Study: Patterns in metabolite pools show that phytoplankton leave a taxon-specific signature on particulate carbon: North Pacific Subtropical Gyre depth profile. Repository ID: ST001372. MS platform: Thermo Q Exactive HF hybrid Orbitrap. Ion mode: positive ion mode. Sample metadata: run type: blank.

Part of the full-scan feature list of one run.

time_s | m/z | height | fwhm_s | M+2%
41 | 653.352 | 2.0e5 | 1 | -
41 | 237.146 | 1.5e5 | 6 | -
42 | 618.857 | 5.9e5 | 2 | -
42 | 813.842 | 5.9e5 | 2 | -
42 | 868.320 | 5.8e5 | 1 | -
42 | 754.832 | 5.4e5 | 2 | -
42 | 745.855 | 4.7e5 | 2 | -
42 | 304.059 | 4.4e5 | 3 | -
42 | 822.820 | 4.4e5 | 2 | -
42 | 834.327 | 4.4e5 | 2 | -
42 | 788.826 | 4.3e5 | 2 | -
42 | 179.056 | 4.0e5 | 4 | -
42 | 239.162 | 3.8e5 | 6 | -
42 | 643.874 | 3.5e5 | 2 | -
42 | 648.842 | 3.2e5 | 2 | -
42 | 856.812 | 2.9e5 | 2 | -
42 | 784.817 | 2.5e5 | 2 | -
42 | 541.390 | 2.5e5 | 2 | -
42 | 675.854 | 2.5e5 | 2 | -
42 | 642.863 | 2.4e5 | 2 | -
42 | 607.866 | 2.2e5 | 3 | -
42 | 812.833 | 2.2e5 | 2 | -
42 | 808.829 | 2.1e5 | 2 | -
42 | 685.861 | 1.9e5 | 1 | -
42 | 210.978 | 1.8e5 | 2 | -
42 | 476.975 | 1.8e5 | 2 | -
42 | 139.048 | 1.7e5 | 5 | -
42 | 132.987 | 1.7e5 | 1 | -
42 | 472.902 | 1.4e5 | 1 | -
42 | 516.876 | 1.4e5 | 2 | -
42 | 265.105 | 1.2e5 | 2 | -
42 | 496.886 | 6.2e5 | 3 | -
42 | 153.064 | 6.1e5 | 3 | -
42 | 847.836 | 5.7e5 | 1 | -
42 | 769.842 | 5.3e5 | 2 | -
42 | 711.861 | 4.5e5 | 2 | -
42 | 881.829 | 4.4e5 | 2 | -
42 | 224.936 | 4.3e5 | 5 | -
42 | 677.868 | 3.9e5 | 2 | -
42 | 199.991 | 3.8e5 | 2 | -
